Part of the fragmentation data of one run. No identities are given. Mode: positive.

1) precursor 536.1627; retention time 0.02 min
#Product m/z	Abund
299.0609	100
281.0504	56
149.0445	45
415.0353	42
344.9753	20
167.0550	20
359.0275	15
221.0839	11
223.0628	10
239.0942	7
341.0171	6

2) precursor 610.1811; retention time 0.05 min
#Product m/z	Abund
355.0689	100
221.0836	26
285.0086	25
299.0606	21
239.0942	16
149.0444	15
281.0501	11
400.9831	9
418.9939	9
415.0354	9
167.0550	6
344.9756	5

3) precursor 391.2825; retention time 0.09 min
#Product m/z	Abund
279.0725	100
148.9905	94
113.0467	36
261.0909	25
71.0447	15
166.9695	11
373.1596	9
374.0377	6
330.9447	4

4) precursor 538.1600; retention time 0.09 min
#Product m/z	Abund
301.0580	100
299.0610	86
149.0445	78
417.0336	73
283.0474	55
281.0504	48
300.0615	33
346.9744	32
167.0550	30
282.0512	24
361.0255	19
151.0414	18
344.9736	13
221.0836	13

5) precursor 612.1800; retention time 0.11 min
#Product m/z	Abund
285.0087	100
357.0666	90
287.0063	87
355.0686	71
149.0446	68
221.0833	50
299.0605	45
286.0089	38
239.0937	38
356.0707	37
402.9810	32
301.0576	28
281.0512	26
167.0551	22

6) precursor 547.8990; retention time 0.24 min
#Product m/z	Abund
530.4578	100
529.6411	93
531.1005	70
503.4988	39
485.2383	39
504.4169	38
513.3268	33
471.0098	31
517.4708	29
539.1241	29
487.5955	28
292.2330	24
459.0885	23
399.4189	22

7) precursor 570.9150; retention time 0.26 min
#Product m/z	Abund
553.4760	100
529.7734	67
552.4545	42
554.4272	40
510.3581	29
527.2142	29
508.4440	21
507.3864	18
325.1736	17
511.0393	16
536.2197	15
431.8699	14
415.3401	14
452.3484	13

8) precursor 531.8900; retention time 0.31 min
#Product m/z	Abund
514.4072	100
497.4109	68
513.5192	66
515.3920	62
487.3152	47
471.8505	44
488.2205	31
469.3140	29
488.8379	29
269.1686	28
327.3556	27
315.0341	25
522.9985	22
245.1164	22

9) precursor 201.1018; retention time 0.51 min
#Product m/z	Abund
159.9577	100
183.0949	43
184.0236	17
155.0978	14
129.0436	13
159.1807	5

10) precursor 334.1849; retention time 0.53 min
#Product m/z	Abund
316.0445	100
317.1434	80
113.0285	31
155.1299	24
299.0806	24
241.2974	22
257.2740	18
289.1452	17
149.0301	15
97.0589	15
99.0898	14
274.9094	13
320.7072	13
169.0932	13

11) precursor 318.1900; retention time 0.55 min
#Product m/z	Abund
301.1091	100
299.9430	59
157.1157	43
242.9550	40
276.9020	25
99.1220	24
273.2853	20
169.1244	20
115.1562	10
143.0857	10
213.1836	10
258.1311	9
203.1265	9
276.0881	8

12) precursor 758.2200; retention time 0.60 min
#Product m/z	Abund
299.0607	100
359.0279	58
149.0445	47
415.0356	44
281.0502	42
355.0685	41
221.0842	40
429.0909	27
225.0424	23
239.0947	22
341.0166	22
167.0546	15
503.1112	10
344.9738	8

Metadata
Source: Homo sapiens
Acquired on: LTQ Orbitrap Velos
Material: primary human airway epithelial cells
Treatment: mock infection
Time: 48 h
Method: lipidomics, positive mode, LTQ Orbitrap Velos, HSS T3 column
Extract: MPLEx chloroform/methanol, organic phase
Study: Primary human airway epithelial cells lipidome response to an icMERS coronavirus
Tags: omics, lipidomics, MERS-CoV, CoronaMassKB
